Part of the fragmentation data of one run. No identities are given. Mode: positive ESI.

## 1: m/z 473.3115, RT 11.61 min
peaks:
  319.181: 100
  415.325: 47
  320.187: 14
  416.326: 10
  301.167: 6
  261.167: 4
  199.197: 3
  200.200: 3
  201.204: 2

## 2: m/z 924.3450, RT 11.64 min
peaks:
  355.119: 100
  371.153: 42
  359.078: 39
  299.103: 36
  429.148: 35
  356.120: 33
  357.118: 19
  223.095: 17
  285.049: 14
  373.138: 13
  430.150: 13
  445.178: 12
  360.079: 12
  372.152: 10
  225.073: 9
  167.079: 9
  300.104: 8
  239.128: 8
  431.145: 8
  446.185: 7
  341.065: 7
  297.125: 7

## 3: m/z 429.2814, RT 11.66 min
peaks:
  275.148: 100
  371.291: 29
  276.151: 10
  372.295: 6
  257.133: 3
  217.134: 2
  277.151: 2

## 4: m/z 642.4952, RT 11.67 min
peaks:
  227.232: 100
  228.236: 15
  297.285: 11
  117.071: 9
  341.239: 4
  363.222: 2
  639.496: 2
  253.251: 2
  254.190: 2
  639.458: 2
  199.196: 2
  229.241: 2
  342.242: 2
  271.257: 1
  642.504: 1
  343.259: 1
  133.108: 1
  177.140: 1
  365.199: 1
  345.283: 1
  200.202: 1

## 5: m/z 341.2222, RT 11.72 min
peaks:
  163.098: 100
  151.083: 84
  126.082: 75
  175.046: 74
  133.117: 72
  211.138: 72
  124.135: 71
  133.083: 71
  247.242: 71
  283.233: 67
  123.131: 62
  188.104: 62
  209.180: 62
  189.142: 60
  339.238: 60
  278.257: 59
  105.044: 58
  159.138: 57
  161.156: 57
  203.105: 56
  280.269: 56
  203.075: 56

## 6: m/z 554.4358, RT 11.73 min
peaks:
  227.231: 100
  228.235: 15
  199.193: 6
  299.101: 5
  355.124: 4
  551.424: 3
  215.157: 2
  200.199: 2
  223.094: 2
  551.703: 2
  493.391: 2
  356.117: 2
  161.156: 2
  253.247: 2
  285.047: 2
  281.280: 2
  117.070: 2
  225.075: 2
  300.110: 2
  285.244: 2
  344.291: 2
  137.085: 1

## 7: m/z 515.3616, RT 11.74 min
peaks:
  227.232: 100
  513.407: 66
  199.196: 40
  228.235: 38
  441.344: 38
  459.367: 33
  251.171: 30
  200.200: 27
  315.233: 26
  315.192: 26
  399.290: 26
  413.308: 24
  271.151: 24
  163.139: 21
  386.312: 19
  363.213: 16

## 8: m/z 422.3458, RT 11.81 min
peaks:
  227.233: 100
  228.237: 19
  149.046: 12
  253.250: 8
  100.038: 7
  118.048: 6
  251.087: 6
  209.223: 6
  199.199: 5
  254.258: 5
  116.034: 3
  198.027: 3
  420.344: 2
  166.983: 2
  127.099: 2
  363.302: 2
  151.147: 2
  210.223: 2
  227.169: 2
  229.235: 2
  117.081: 1
  199.118: 1

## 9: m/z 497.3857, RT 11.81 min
peaks:
  227.234: 100
  495.375: 14
  228.237: 14
  184.097: 13
  199.197: 7
  185.108: 6
  241.251: 4
  229.243: 4
  255.264: 3
  435.336: 3
  227.070: 3
  494.384: 3
  323.171: 2
  441.351: 2
  139.101: 2
  184.060: 2
  213.196: 2
  217.129: 2
  247.235: 2
  310.330: 2
  107.102: 2
  196.201: 2

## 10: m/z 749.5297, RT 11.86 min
peaks:
  255.270: 100
  227.232: 85
  256.271: 67
  747.585: 46
  133.103: 26
  495.314: 26
  746.582: 25
  228.233: 24
  257.274: 21
  746.673: 14
  175.121: 13
  745.577: 13
  135.106: 11
  177.140: 11
  299.302: 10
  548.416: 9

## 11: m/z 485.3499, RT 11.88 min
peaks:
  457.339: 100
  255.265: 48
  227.232: 44
  228.233: 29
  275.147: 28
  483.359: 25
  458.344: 24
  285.170: 19
  441.341: 11
  256.269: 8

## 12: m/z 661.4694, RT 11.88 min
peaks:
  658.520: 100
  227.232: 80
  659.499: 49
  407.248: 40
  256.268: 21
  255.265: 20
  133.103: 17
  657.508: 15
  177.141: 10
  221.170: 10
  228.237: 10
  331.223: 9
  441.339: 8

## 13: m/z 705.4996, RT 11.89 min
peaks:
  647.468: 100
  227.234: 74
  355.120: 72
  703.515: 71
  587.443: 69
  299.104: 69
  255.266: 65
  256.270: 52
  356.117: 46
  702.534: 46
  133.103: 45
  223.092: 44
  365.183: 44
  285.050: 39
  300.107: 37
  359.077: 33
  357.119: 29
  228.236: 28
  385.363: 28
  451.283: 25
  648.471: 23
  527.402: 21

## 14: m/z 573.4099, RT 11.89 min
peaks:
  227.231: 100
  255.268: 61
  571.430: 56
  319.184: 52
  228.238: 31
  570.447: 30
  529.406: 26
  275.151: 25
  256.273: 21
  485.376: 21
  441.337: 20
  231.119: 16
  320.189: 16
  397.316: 14
  442.348: 13
  133.106: 13

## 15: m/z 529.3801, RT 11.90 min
peaks:
  255.267: 100
  275.149: 98
  227.232: 59
  527.396: 54
  485.376: 36
  231.117: 31
  276.152: 29
  256.271: 23
  213.214: 22
  228.234: 15
  441.343: 13
  486.385: 12
  397.312: 11
  526.400: 10
  133.106: 9

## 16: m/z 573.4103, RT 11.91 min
peaks:
  227.232: 100
  570.451: 89
  571.447: 53
  319.183: 42
  228.237: 20
  255.266: 19
  133.105: 16
  485.378: 15
  231.120: 14
  275.152: 11
  256.270: 11
  187.083: 10
  529.412: 10
  441.357: 10

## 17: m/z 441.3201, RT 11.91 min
peaks:
  413.308: 100
  255.268: 39
  187.085: 31
  227.231: 26
  397.313: 11
  256.270: 9
  241.133: 9
  228.233: 9
  414.318: 8

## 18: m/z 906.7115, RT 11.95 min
peaks:
  255.266: 100
  256.270: 18
  133.104: 4
  177.139: 3
  299.298: 2
  889.736: 2
  847.596: 2
  257.274: 2
  387.361: 2
  779.624: 2
  253.250: 1
  221.167: 1
  735.578: 1

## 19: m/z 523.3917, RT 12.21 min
peaks:
  227.231: 100
  301.166: 13
  269.282: 13
  311.336: 10
  228.234: 10
  323.149: 5
  103.053: 5
  255.268: 4
  341.160: 4
  324.157: 3
  312.337: 3
  302.169: 3
  229.239: 2
  151.051: 1
  270.286: 1
  239.114: 1
  521.393: 1
  109.118: 1

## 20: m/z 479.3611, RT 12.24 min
peaks:
  227.232: 100
  269.284: 14
  228.237: 14
  257.134: 11
  279.122: 7
  311.343: 7
  297.135: 7
  312.340: 3
  195.091: 3
  253.138: 2
  477.373: 2
  311.309: 2
  103.054: 1
  258.136: 1
  107.020: 1
  298.133: 1
  434.262: 1
  229.136: 1
  270.285: 1
  280.122: 1

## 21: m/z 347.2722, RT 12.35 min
peaks:
  227.231: 100
  228.235: 13
  99.095: 3
  283.301: 3
  313.317: 3
  235.131: 2
  181.106: 2
  245.189: 2
  291.158: 2
  286.302: 2
  211.181: 2
  217.092: 2
  275.158: 2
  123.097: 2
  229.976: 2
  180.051: 2
  99.121: 2

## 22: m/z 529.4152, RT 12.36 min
peaks:
  283.300: 100
  177.112: 62
  527.389: 45
  227.238: 40
  228.234: 40
  178.115: 33
  527.448: 32
  211.087: 27
  284.303: 26
  473.306: 25
  255.268: 24
  287.189: 23
  391.259: 22
  193.151: 22
  443.356: 22
  495.365: 21
  171.158: 21
  275.142: 19
  194.144: 19
  281.210: 18
  319.178: 17
  526.417: 17

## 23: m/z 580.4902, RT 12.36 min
peaks:
  199.195: 100
  171.161: 55
  281.285: 31
  227.231: 19
  282.290: 7
  200.197: 7
  237.256: 7
  172.164: 7
  283.296: 6
  255.269: 4
  183.196: 3
  347.227: 3
  238.259: 3
  389.304: 3
  325.318: 3
  199.233: 3
  309.336: 3
  459.401: 3
  232.137: 3
  228.243: 3
  284.300: 2
  519.431: 2

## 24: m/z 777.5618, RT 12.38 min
peaks:
  283.301: 100
  284.302: 83
  775.592: 63
  227.231: 62
  205.127: 31
  207.124: 25
  495.310: 24
  255.268: 20
  169.146: 18
  347.224: 18
  773.629: 17
  228.234: 15
  355.114: 12
  285.307: 12
  311.335: 11
  429.142: 10
  774.613: 10
  286.303: 9

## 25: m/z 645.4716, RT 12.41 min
peaks:
  643.491: 100
  363.210: 91
  347.227: 82
  255.266: 32
  642.511: 31
  283.302: 25
  284.301: 18
  557.441: 14
  275.149: 13
  285.309: 12
  241.247: 11
  256.268: 10

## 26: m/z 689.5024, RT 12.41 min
peaks:
  687.521: 100
  407.242: 74
  284.305: 36
  283.302: 34
  255.267: 30
  285.310: 21
  347.225: 18
  227.233: 15
  686.539: 13
  325.241: 9
  408.249: 9

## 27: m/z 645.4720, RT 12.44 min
peaks:
  643.491: 100
  363.212: 43
  255.266: 16
  227.231: 11
  347.228: 11
  283.298: 9
  284.306: 9
  642.509: 6
  256.270: 6
  275.146: 5
  241.250: 3
  364.212: 3
  585.478: 3

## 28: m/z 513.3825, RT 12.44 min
peaks:
  231.115: 100
  511.394: 31
  283.300: 15
  469.377: 13
  232.119: 10
  255.264: 8
  495.400: 6
  284.306: 6
  275.150: 4
  227.230: 4
  425.341: 4
  187.083: 3
  453.380: 3
  347.226: 3
  256.269: 3
  457.367: 2

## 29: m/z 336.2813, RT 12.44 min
peaks:
  224.158: 100
  225.161: 15
  195.115: 4
  152.127: 2
  226.164: 2
  150.111: 1
  194.106: 1

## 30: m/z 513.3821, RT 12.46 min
peaks:
  231.115: 100
  511.393: 32
  255.265: 22
  511.422: 19
  275.145: 9
  283.304: 9
  256.269: 9
  232.121: 7
  495.392: 5
  469.394: 5
  469.362: 4
  199.122: 4
  365.262: 3
  511.316: 3
  228.237: 3
  309.023: 3
  284.303: 3
  285.298: 3
  233.127: 3
  177.145: 3
  511.232: 3
  495.514: 3

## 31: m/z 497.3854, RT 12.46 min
peaks:
  227.231: 100
  495.399: 12
  228.233: 11
  443.351: 6
  319.172: 6
  165.075: 4
  211.062: 4
  253.177: 3
  105.088: 3
  99.095: 3
  201.206: 3
  307.308: 2
  286.309: 2
  237.250: 2
  95.099: 2
  403.329: 2
  183.195: 2
  451.333: 2
  323.232: 2
  111.065: 2
  183.089: 2
  225.103: 2

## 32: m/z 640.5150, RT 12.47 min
peaks:
  283.299: 100
  255.267: 36
  341.317: 26
  284.304: 19
  325.316: 15
  637.473: 13
  211.122: 13
  638.485: 13
  227.235: 12
  309.310: 9
  307.307: 8
  342.316: 8
  103.053: 7
  280.191: 7
  326.323: 7
  256.270: 6
  109.118: 5
  171.159: 5
  133.100: 4
  183.164: 4
  241.246: 4
  325.280: 4

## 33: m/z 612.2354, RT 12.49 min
peaks:
  355.120: 100
  239.128: 59
  299.102: 47
  285.050: 40
  356.122: 34
  167.079: 27
  357.118: 25
  419.053: 17
  300.106: 16
  221.116: 12
  373.131: 11
  415.094: 11
  281.091: 10
  286.050: 9
  240.127: 9
  303.063: 9
  269.016: 9
  267.039: 9
  345.024: 8
  225.074: 8
  149.065: 8
  168.080: 7

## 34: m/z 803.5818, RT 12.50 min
peaks:
  259.204: 100
  283.301: 83
  227.230: 28
  260.209: 28
  284.305: 16
  801.633: 16
  171.161: 15
  228.233: 11
  303.239: 10
  799.672: 6
  177.136: 5
  327.328: 4
  633.474: 4
  577.400: 4
  133.105: 4
  203.133: 3
  249.114: 3
  217.195: 3
  715.579: 3
  172.165: 3
  800.660: 3
  634.471: 3

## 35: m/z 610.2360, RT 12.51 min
peaks:
  355.118: 100
  239.127: 36
  356.117: 29
  299.102: 26
  285.047: 21
  357.116: 20
  283.301: 12
  167.077: 11
  373.134: 9
  221.113: 9
  419.051: 9
  300.103: 8
  415.094: 7
  240.127: 7
  301.097: 5
  267.035: 5
  269.013: 5
  447.350: 5
  175.154: 5
  281.090: 5
  227.229: 4
  489.121: 4

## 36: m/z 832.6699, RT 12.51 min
peaks:
  283.301: 100
  284.304: 23
  133.103: 4
  177.136: 4
  175.122: 3
  327.331: 3
  103.090: 2
  131.085: 2
  415.395: 2
  163.119: 2
  285.307: 1
  219.148: 1
  207.150: 1
  281.285: 1

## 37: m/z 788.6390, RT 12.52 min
peaks:
  283.301: 100
  284.304: 25
  133.104: 2
  327.339: 2
  311.337: 2
  285.308: 2
  227.232: 2
  131.090: 2
  175.122: 1
  415.401: 1
  177.134: 1

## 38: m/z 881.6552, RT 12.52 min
peaks:
  283.302: 100
  284.304: 68
  879.656: 35
  878.652: 33
  171.160: 30
  877.652: 23
  227.232: 21
  285.309: 18
  877.749: 17
  133.105: 15
  878.747: 14
  323.299: 12
  763.624: 10
  113.073: 8
  255.263: 8
  183.162: 7
  103.087: 7

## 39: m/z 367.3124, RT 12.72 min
peaks:
  365.183: 100
  179.089: 32
  281.348: 26
  200.093: 24
  331.292: 23
  365.302: 19
  311.262: 19
  237.251: 17
  209.124: 16
  260.882: 16
  228.234: 16
  123.105: 16
  349.316: 16
  286.308: 15
  236.149: 14

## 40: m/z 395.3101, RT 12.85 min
peaks:
  337.152: 100
  227.235: 73
  113.062: 64
  393.268: 48
  241.090: 47
  358.355: 43
  100.090: 43
  345.016: 42
  139.133: 41
  336.279: 41
  96.055: 40
  235.231: 39
  149.044: 38
  297.264: 35
  246.784: 35
  276.149: 35
  291.211: 35
  277.074: 34
  323.242: 34
  349.260: 34
  161.039: 33
  112.090: 32

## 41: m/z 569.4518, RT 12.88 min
peaks:
  255.265: 100
  256.268: 22
  567.457: 7
  227.231: 6
  515.422: 6
  507.357: 5
  508.356: 5
  103.052: 4
  369.274: 4

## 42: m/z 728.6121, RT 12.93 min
peaks:
  297.317: 100
  337.148: 19
  298.321: 19
  133.103: 4
  338.152: 4
  299.322: 3
  177.134: 2
  711.615: 1

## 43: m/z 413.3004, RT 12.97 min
peaks:
  301.180: 100
  189.040: 32
  302.183: 22
  411.358: 10
  319.190: 5
  171.027: 3
  190.042: 3
  172.030: 2
  411.278: 1
  257.255: 1
  320.305: 1
  136.034: 1
  99.069: 1
  152.086: 1
  392.213: 1
  231.185: 1
  104.978: 1

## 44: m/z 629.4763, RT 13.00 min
peaks:
  283.298: 100
  319.177: 47
  284.304: 32
  627.521: 19
  311.335: 19
  275.145: 19
  585.471: 15
  312.336: 14
  626.519: 13
  231.112: 13
  243.148: 13

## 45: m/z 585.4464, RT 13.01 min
peaks:
  275.146: 100
  283.299: 52
  284.302: 17
  541.436: 17
  227.228: 15
  276.150: 12
  231.117: 11
  311.335: 10
  312.335: 8
  583.479: 7

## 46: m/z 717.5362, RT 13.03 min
peaks:
  407.243: 100
  283.299: 71
  311.334: 69
  312.339: 55
  715.586: 38
  313.341: 24
  284.298: 22
  433.270: 12
  269.278: 12

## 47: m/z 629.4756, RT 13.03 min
peaks:
  283.299: 100
  319.177: 58
  626.512: 36
  284.304: 23
  627.525: 18
  231.114: 13
  311.336: 12
  345.201: 12
  320.180: 12
  227.231: 11
  575.425: 9
  585.463: 8
  275.149: 7
  313.347: 7

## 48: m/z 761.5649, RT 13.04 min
peaks:
  312.338: 100
  311.334: 85
  283.301: 84
  451.275: 51
  370.350: 27
  759.614: 19
  757.642: 17
  313.344: 16
  759.665: 16
  284.306: 15
  452.276: 12
  759.586: 12
  227.234: 11

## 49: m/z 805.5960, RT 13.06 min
peaks:
  311.335: 100
  803.642: 97
  283.301: 77
  309.316: 67
  312.336: 64
  802.684: 44
  370.351: 39
  801.672: 38
  284.301: 26
  413.310: 18
  314.351: 17
  747.494: 17
  291.239: 17
  497.409: 17
  113.074: 16
  199.167: 16
  199.195: 15
  617.490: 14
  147.017: 14
  199.150: 14
  133.103: 14
  530.410: 13

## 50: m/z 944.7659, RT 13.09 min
peaks:
  227.230: 100
  199.195: 92
  228.233: 15
  200.198: 11
  359.325: 4
  243.225: 3
  331.290: 2
  271.261: 1
  133.102: 1

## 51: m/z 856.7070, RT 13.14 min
peaks:
  199.195: 100
  227.230: 98
  228.233: 14
  200.199: 12
  243.226: 2
  271.261: 2
  229.237: 2
  201.200: 2
  331.290: 1

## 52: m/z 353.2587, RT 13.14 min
peaks:
  306.184: 100
  351.265: 69
  307.208: 69
  293.227: 57
  143.050: 54
  322.223: 54
  165.020: 53
  290.172: 49
  313.253: 49
  293.175: 46
  229.077: 45
  202.072: 43
  179.118: 43
  196.143: 43
  311.257: 39
  252.152: 38
  237.192: 37
  323.355: 37
  186.151: 37
  278.230: 36
  333.211: 36
  129.012: 35

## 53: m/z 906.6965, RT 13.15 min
peaks:
  199.197: 100
  227.229: 97
  228.232: 57
  311.336: 48
  200.200: 42
  902.781: 31
  297.282: 27
  903.786: 22
  312.346: 20
  229.235: 18
  201.205: 15
  904.781: 14
  375.259: 14
  133.102: 12
  903.743: 9

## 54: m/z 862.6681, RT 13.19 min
peaks:
  311.334: 100
  312.338: 19
  860.740: 7
  227.230: 6
  199.196: 5
  200.198: 5
  228.233: 3
  313.341: 3
  133.102: 3
  177.135: 2
  355.365: 2
  103.088: 2
  147.119: 2
  175.119: 1
  297.282: 1
  399.394: 1
  221.170: 1
  309.313: 1

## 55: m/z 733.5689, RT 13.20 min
peaks:
  312.338: 100
  311.336: 89
  313.340: 40
  731.589: 27
  730.600: 13
  673.504: 10

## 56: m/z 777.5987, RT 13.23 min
peaks:
  774.639: 100
  773.637: 79
  775.641: 47
  312.338: 10
  311.333: 7
  355.115: 3
  313.339: 2
  659.554: 2

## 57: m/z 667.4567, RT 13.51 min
peaks:
  665.616: 100
  309.316: 47
  325.350: 40
  283.298: 34
  665.543: 13
  310.320: 10
  311.335: 9
  284.301: 8
  429.232: 7
  389.218: 7
  312.336: 7
  609.443: 7
  428.345: 5
  411.210: 5
  227.227: 5
  483.420: 5

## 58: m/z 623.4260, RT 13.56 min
peaks:
  309.319: 100
  283.300: 96
  325.353: 92
  227.230: 63
  326.353: 49
  311.339: 44
  540.070: 43
  558.077: 31
  312.340: 24
  456.044: 21
  385.192: 19
  621.486: 19
  310.322: 17
  99.093: 15
  367.187: 15
  478.054: 14
  228.239: 14
  283.144: 14
  619.485: 13
  476.044: 13
  327.357: 12
  621.542: 12

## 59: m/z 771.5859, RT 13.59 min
peaks:
  737.506: 100
  227.229: 76
  228.234: 44
  283.295: 36
  579.418: 36
  545.396: 33
  311.334: 31
  535.395: 26
  255.090: 22
  337.352: 18
  255.265: 18
  738.537: 17
  229.245: 17
  769.666: 16
  199.198: 15
  546.396: 14
  739.515: 13
  413.274: 12
  769.419: 12
  632.470: 11
  314.201: 11
  769.604: 10

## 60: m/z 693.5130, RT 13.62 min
peaks:
  505.412: 100
  690.539: 63
  506.420: 39
  227.158: 37
  311.332: 36
  227.227: 35
  437.268: 33
  211.120: 32
  691.541: 28
  189.135: 27
  484.432: 20
  438.278: 19
  228.160: 15
  483.427: 14
  439.275: 13
  579.429: 13
  213.127: 12
  213.217: 11
  312.343: 11
  228.228: 10
  485.443: 10
  325.349: 9

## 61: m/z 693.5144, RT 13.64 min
peaks:
  505.411: 100
  437.269: 58
  227.230: 53
  211.122: 41
  690.538: 39
  227.157: 34
  506.418: 33
  691.545: 30
  483.428: 23
  213.210: 22
  228.160: 16
  125.112: 13
  311.339: 12
  579.416: 11
  189.135: 10
  689.534: 10
  507.422: 10
  438.267: 9
  171.125: 9
  484.429: 9
  249.143: 9
  126.117: 9

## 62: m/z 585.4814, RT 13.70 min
peaks:
  583.457: 100
  227.231: 47
  283.296: 30
  319.177: 28
  447.324: 20
  469.366: 17
  527.462: 14
  526.453: 14
  302.206: 12
  123.067: 12
  499.435: 12
  95.101: 11
  383.379: 8
  525.435: 8
  213.106: 7
  301.162: 7
  311.345: 7
  123.096: 7
  284.294: 7
  500.428: 7
  256.233: 6
  228.228: 6

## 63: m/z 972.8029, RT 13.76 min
peaks:
  227.229: 100
  228.233: 15
  255.264: 4
  199.195: 4
  359.329: 2
  271.262: 2
  447.325: 2
  229.235: 2
  177.135: 1
  315.291: 1

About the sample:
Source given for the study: Colostethus panamansis
Mass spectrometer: maXis
Study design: Bacterial isolates cultured from the skin of Panamanian rocket frogs were extracted and profiled by LC-MS/MS to map metabolites onto a 3D frog model. Isolates come from dorsal and ventral body regions of four frogs. Controls include an R2A medium blank and pure compounds.
Run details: extract: ethyl acetate; setting: ventral skin; medium: R2A broth
Dataset: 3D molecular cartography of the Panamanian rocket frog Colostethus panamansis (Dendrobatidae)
